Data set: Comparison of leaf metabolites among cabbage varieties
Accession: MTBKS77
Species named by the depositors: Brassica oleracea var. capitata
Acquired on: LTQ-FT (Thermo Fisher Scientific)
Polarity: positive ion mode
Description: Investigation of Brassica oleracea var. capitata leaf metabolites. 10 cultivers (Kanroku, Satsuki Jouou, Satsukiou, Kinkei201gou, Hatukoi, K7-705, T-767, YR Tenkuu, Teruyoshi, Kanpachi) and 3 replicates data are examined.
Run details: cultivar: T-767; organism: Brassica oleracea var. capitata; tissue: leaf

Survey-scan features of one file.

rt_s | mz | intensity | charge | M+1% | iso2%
2739 | 828.511 | 5.1e4 | 1 | 41 | -
2743 | 609.291 | 4.4e4 | - | - | -
2745 | 378.035 | 6.6e5 | - | - | -
2745 | 377.041 | 1.3e5 | - | - | -
2745 | 381.035 | 3.7e4 | - | - | -
2752 | 235.180 | 5.7e5 | 1 | 20 | -
2756 | 376.043 | 6.9e4 | - | - | -
2758 | 716.567 | 1.4e5 | 1 | 40 | -
2760 | 235.180 | 5.1e5 | - | - | -
2762 | 235.176 | 8.4e4 | - | - | -
2767 | 380.032 | 2.1e5 | - | - | -
2772 | 376.043 | 6.7e4 | - | - | -
2782 | 378.035 | 7.1e5 | - | - | -
2800 | 380.032 | 2.1e5 | - | - | -
2801 | 378.035 | 6.9e5 | - | - | -
2803 | 609.291 | 4.4e4 | - | - | -
2807 | 380.032 | 2.0e5 | 1 | 22 | 16
2807 | 236.184 | 1.2e5 | 1 | 5 | -
2818 | 378.035 | 6.8e5 | - | - | -
2818 | 554.176 | 7.7e4 | - | - | -
2825 | 378.035 | 7.3e5 | 1 | 15 | 3
2825 | 381.035 | 4.7e4 | - | - | -
2837 | 380.032 | 2.2e5 | - | - | -
2839 | 540.946 | 8.3e4 | - | - | -
2846 | 235.180 | 5.5e5 | - | - | -
2850 | 726.344 | 3.8e4 | - | - | -
2853 | 235.180 | 5.8e5 | 1 | 22 | -
2853 | 380.032 | 2.1e5 | - | - | -
2859 | 378.035 | 6.9e5 | - | - | -
2860 | 236.184 | 1.2e5 | - | - | -
2873 | 327.271 | 4.0e4 | - | - | -
2874 | 236.184 | 1.2e5 | - | - | -
2881 | 378.035 | 7.0e5 | - | - | -
2883 | 381.035 | 4.1e4 | - | - | -
2885 | 1123.715 | 4.7e4 | - | - | -
2892 | 236.184 | 1.3e5 | - | - | -
2897 | 381.035 | 4.2e4 | - | - | -
2901 | 377.041 | 1.4e5 | - | - | -
2904 | 380.032 | 2.2e5 | - | - | -
2904 | 308.000 | 3.8e4 | - | - | -
2912 | 378.035 | 7.2e5 | 1 | 16 | 30
2912 | 235.180 | 6.0e5 | - | - | -
2912 | 377.041 | 1.5e5 | 1 | 6 | 80
2921 | 327.271 | 3.7e4 | - | - | -
2922 | 378.035 | 7.1e5 | - | - | -
2924 | 716.567 | 5.0e5 | 1 | 42 | -
2924 | 716.534 | 6.3e4 | 1 | 43 | -
2928 | 235.180 | 6.0e5 | 1 | 21 | -
2933 | 726.345 | 4.8e4 | - | - | -
2936 | 378.035 | 7.8e5 | - | - | -
2936 | 380.032 | 2.2e5 | - | - | -
2936 | 236.184 | 1.2e5 | - | - | -
2949 | 377.041 | 1.3e5 | - | - | -
2955 | 380.032 | 2.3e5 | 1 | 18 | 13
2955 | 235.165 | 3.7e4 | - | - | -
2964 | 236.184 | 1.3e5 | - | - | -
2964 | 628.194 | 8.2e4 | - | - | -
2964 | 1141.659 | 4.0e4 | - | - | -
2969 | 235.180 | 6.1e5 | - | - | -
2971 | 726.344 | 4.2e4 | - | - | -
2972 | 403.232 | 4.1e4 | - | - | -
2974 | 236.184 | 1.3e5 | - | - | -
2976 | 381.035 | 4.0e4 | - | - | -
2984 | 235.165 | 4.0e4 | 1 | 14 | -
2986 | 377.041 | 1.4e5 | - | - | -
2988 | 378.035 | 8.0e5 | - | - | -
2988 | 235.180 | 6.1e5 | - | - | -
2988 | 308.000 | 4.0e4 | - | - | -
2993 | 236.184 | 1.3e5 | - | - | -
3000 | 769.486 | 4.9e4 | 1 | 41 | -
3003 | 764.531 | 1.8e5 | 1 | 50 | 17
3003 | 585.451 | 7.9e4 | 1 | 40 | -
3007 | 381.035 | 5.1e4 | - | - | -
3014 | 380.032 | 2.3e5 | - | - | -
3020 | 378.035 | 8.5e5 | - | - | -
3021 | 986.606 | 5.2e4 | 1 | 49 | -
3032 | 378.035 | 8.0e5 | - | - | -
3032 | 380.032 | 2.3e5 | - | - | -
3032 | 377.041 | 1.5e5 | - | - | -
3032 | 236.184 | 1.5e5 | - | - | -
3032 | 732.579 | 4.9e4 | - | - | -
3034 | 732.562 | 6.7e5 | 1 | 38 | 8
3036 | 732.528 | 7.6e4 | 1 | 37 | -
3040 | 235.180 | 6.4e5 | - | - | -
3041 | 378.035 | 7.8e5 | - | - | -
3041 | 308.000 | 4.4e4 | - | - | -
3043 | 1123.715 | 7.0e4 | - | - | -
3043 | 381.035 | 4.6e4 | - | - | -
3052 | 1065.638 | 6.8e4 | - | - | -
3059 | 308.000 | 3.8e4 | - | - | -
3061 | 378.035 | 8.8e5 | 1 | 2 | -
3061 | 377.041 | 1.6e5 | - | - | -
3065 | 236.184 | 1.2e5 | - | - | -
3065 | 381.035 | 5.3e4 | - | - | -
3072 | 533.280 | 4.2e4 | - | - | -
3074 | 378.035 | 8.6e5 | 1 | 14 | -
3074 | 768.563 | 1.5e5 | 1 | 45 | 13
3075 | 382.029 | 4.1e4 | - | - | -
3079 | 377.041 | 1.6e5 | 1 | 8 | 78
3079 | 1124.721 | 5.9e4 | - | - | -
3081 | 380.032 | 2.5e5 | 1 | 21 | -
3081 | 308.000 | 4.3e4 | - | - | -
3081 | 1105.668 | 3.9e4 | - | - | -
3083 | 796.521 | 7.0e4 | 1 | 49 | -
3088 | 1014.499 | 4.0e4 | 1 | 77 | -
3090 | 378.035 | 9.0e5 | 1 | 14 | 27
3090 | 235.180 | 6.8e5 | - | - | -
3090 | 732.529 | 6.1e4 | 1 | 33 | -
3092 | 732.562 | 5.7e5 | 1 | 40 | 10
3092 | 382.029 | 4.3e4 | - | - | -
3094 | 377.041 | 1.7e5 | - | - | -
3099 | 643.588 | 4.6e4 | - | - | -
3101 | 236.184 | 1.4e5 | - | - | -
3101 | 309.997 | 4.3e4 | - | - | -
3103 | 380.032 | 2.7e5 | - | - | -
3105 | 308.000 | 4.9e4 | - | - | -
3113 | 780.526 | 4.3e4 | 1 | 53 | -
3115 | 378.035 | 8.8e5 | - | - | -
3115 | 377.041 | 1.6e5 | - | - | -
3117 | 391.284 | 6.7e4 | - | - | -
3117 | 381.035 | 5.1e4 | - | - | -
3117 | 666.603 | 4.3e4 | - | - | -
3122 | 1123.679 | 1.2e6 | - | - | -
3122 | 235.180 | 6.9e5 | 1 | 23 | -
3122 | 377.041 | 1.7e5 | 1 | 5 | -
3123 | 380.032 | 2.6e5 | - | - | -
3123 | 308.000 | 4.6e4 | - | - | -
3125 | 796.521 | 5.8e4 | 1 | 59 | -
3127 | 391.284 | 1.2e5 | 1 | 33 | -
3127 | 999.559 | 3.9e4 | 1 | 62 | -
3128 | 308.000 | 4.6e4 | - | - | -
3135 | 810.399 | 4.5e4 | - | - | -
3137 | 236.184 | 1.4e5 | - | - | -
3137 | 956.632 | 7.1e4 | 1 | 60 | -
3137 | 702.214 | 4.0e4 | - | - | -
3143 | 308.000 | 4.6e4 | - | - | -
3147 | 810.900 | 4.2e4 | - | - | -
3150 | 783.466 | 4.4e4 | 1 | 30 | -
3152 | 1124.683 | 8.0e5 | - | - | -
3152 | 235.180 | 6.5e5 | 1 | 18 | 1
3155 | 380.032 | 2.1e5 | 1 | 24 | 14
3160 | 377.041 | 1.5e5 | - | - | -
3162 | 308.000 | 4.0e4 | - | - | -
3164 | 1066.641 | 3.7e4 | - | - | -
3167 | 607.291 | 2.3e5 | 1 | 46 | -
3170 | 380.032 | 2.1e5 | 1 | 22 | -
3172 | 1125.686 | 2.9e5 | - | - | -
3173 | 377.041 | 1.2e5 | - | - | -
3177 | 794.578 | 1.5e5 | 1 | 47 | 13
3177 | 236.184 | 1.5e5 | - | - | -
3177 | 1124.609 | 8.8e4 | - | - | -
3177 | 799.534 | 7.8e4 | 1 | 58 | -
3177 | 1123.752 | 4.9e4 | - | - | -
3178 | 615.498 | 3.7e4 | - | - | -
3182 | 235.180 | 6.2e5 | - | - | -
3182 | 1139.654 | 1.4e5 | 1 | 66 | -
3183 | 378.035 | 7.7e5 | - | - | -
3183 | 495.114 | 3.7e4 | - | - | -
3187 | 1126.689 | 7.5e4 | - | - | -
3187 | 308.000 | 4.0e4 | - | - | -
3190 | 235.165 | 4.8e4 | 1 | 12 | -
3200 | 235.165 | 5.6e4 | - | - | -
3202 | 726.326 | 9.5e4 | 1 | 41 | -
3202 | 726.343 | 4.8e4 | - | - | -
3204 | 308.000 | 3.9e4 | - | - | -
3210 | 727.363 | 3.4e5 | - | - | -
3210 | 236.184 | 1.4e5 | - | - | -
3210 | 1123.605 | 1.4e5 | - | - | -
3215 | 726.360 | 8.9e5 | - | - | -
3215 | 378.035 | 8.1e5 | 1 | 13 | 29
3215 | 377.041 | 1.5e5 | 1 | 20 | 71
3215 | 728.366 | 6.9e4 | - | - | -
3215 | 1123.535 | 4.5e4 | - | - | -
3215 | 495.114 | 4.4e4 | - | - | -
3218 | 308.000 | 4.2e4 | - | - | -
3223 | 378.035 | 7.4e5 | - | - | -
3223 | 235.165 | 6.1e4 | - | - | -
3225 | 493.117 | 4.0e4 | - | - | -
3228 | 381.035 | 4.2e4 | - | - | -
3229 | 824.553 | 3.9e4 | 1 | 66 | -
3234 | 236.184 | 1.2e5 | - | - | -
3241 | 378.035 | 7.0e5 | 1 | 15 | 30
3242 | 235.180 | 6.1e5 | - | - | -
3249 | 726.344 | 3.6e4 | - | - | -
3250 | 377.041 | 1.2e5 | - | - | -
3255 | 380.032 | 2.0e5 | 1 | 22 | -
3258 | 377.041 | 1.1e5 | - | - | -
3265 | 381.035 | 4.3e4 | - | - | -
3266 | 308.000 | 3.8e4 | - | - | -
3268 | 1124.721 | 5.4e4 | - | - | -
3273 | 235.180 | 5.7e5 | - | - | -
3273 | 766.547 | 7.5e4 | 1 | 52 | -
3279 | 236.184 | 1.3e5 | - | - | -
3280 | 381.035 | 3.8e4 | - | - | -
3286 | 377.043 | 1.4e5 | - | - | -
3286 | 609.271 | 8.5e4 | - | - | -
3286 | 235.184 | 6.7e4 | - | - | -
3286 | 381.036 | 4.3e4 | - | - | -
3286 | 1123.532 | 4.1e4 | 1 | 75 | -
3294 | 378.035 | 6.7e5 | 1 | 15 | -
3298 | 236.184 | 1.3e5 | - | - | -
3303 | 309.997 | 1.2e5 | - | - | -
3305 | 609.281 | 3.0e6 | 1 | 26 | 6
3305 | 376.038 | 2.0e6 | 1 | 16 | 87
3305 | 810.417 | 1.1e6 | 2 | 86 | -
3305 | 235.180 | 9.9e5 | 1 | 19 | -
3305 | 540.612 | 7.8e5 | 3 | 79 | -
3305 | 380.032 | 5.1e5 | 1 | 19 | 11
3305 | 1101.699 | 4.5e5 | 1 | 60 | 21
3305 | 308.000 | 2.2e5 | - | - | -
3305 | 810.399 | 1.9e5 | 2 | 97 | -
3305 | 810.373 | 1.6e5 | 2 | 94 | -
3305 | 551.854 | 9.3e4 | - | - | -
3305 | 818.414 | 8.1e4 | 2 | 76 | -
3305 | 625.276 | 6.8e4 | - | - | -
3305 | 1361.766 | 6.2e4 | - | - | -
3306 | 609.269 | 1.5e5 | - | - | -
3308 | 311.001 | 5.8e4 | - | - | -
3309 | 1114.554 | 4.8e4 | 2 | 118 | -
3311 | 308.002 | 5.4e5 | 1 | 14 | 8
3311 | 311.995 | 1.4e5 | - | - | -
3314 | 235.179 | 7.3e4 | - | - | -
3322 | 378.035 | 1.0e5 | - | - | -
3323 | 376.039 | 1.0e5 | - | - | -
3323 | 265.953 | 6.0e4 | - | - | -
3331 | 235.180 | 3.0e5 | 1 | 4 | -
3331 | 311.995 | 1.9e5 | - | - | -
3331 | 609.269 | 8.4e4 | - | - | -
3339 | 235.180 | 3.4e5 | - | - | -
3339 | 376.038 | 1.3e5 | - | - | -
3339 | 378.035 | 1.2e5 | - | - | -
3339 | 311.001 | 1.1e5 | - | - | -
3339 | 309.004 | 1.0e5 | - | - | -
3339 | 540.612 | 9.8e4 | - | - | -
3339 | 308.004 | 8.2e4 | - | - | -
3339 | 265.954 | 7.0e4 | 1 | 9 | 104
3339 | 312.998 | 4.0e4 | - | - | -
3339 | 812.422 | 3.9e4 | - | - | -
3344 | 311.995 | 1.2e5 | - | - | -
3344 | 378.035 | 7.0e4 | - | - | -
3344 | 309.005 | 5.3e4 | - | - | -
3345 | 265.954 | 5.6e4 | - | - | -
3361 | 311.001 | 7.3e4 | - | - | -
3363 | 235.180 | 2.7e5 | 1 | 17 | -
3363 | 267.951 | 5.6e4 | - | - | -
3363 | 265.954 | 5.3e4 | - | - | -
3364 | 311.995 | 1.9e5 | - | - | -
3364 | 376.038 | 1.1e5 | 1 | 15 | 96
3364 | 311.001 | 9.5e4 | - | - | -
3364 | 540.613 | 6.1e4 | 3 | 89 | -
3364 | 609.239 | 4.9e4 | 1 | 21 | -
3364 | 810.339 | 3.7e4 | 2 | 77 | -
3366 | 308.002 | 3.7e5 | 1 | 25 | 1
3392 | 235.180 | 1.6e5 | 1 | 20 | -
3397 | 309.004 | 4.3e4 | - | - | -
3405 | 376.038 | 6.0e4 | - | - | -
3405 | 311.001 | 4.2e4 | - | - | -
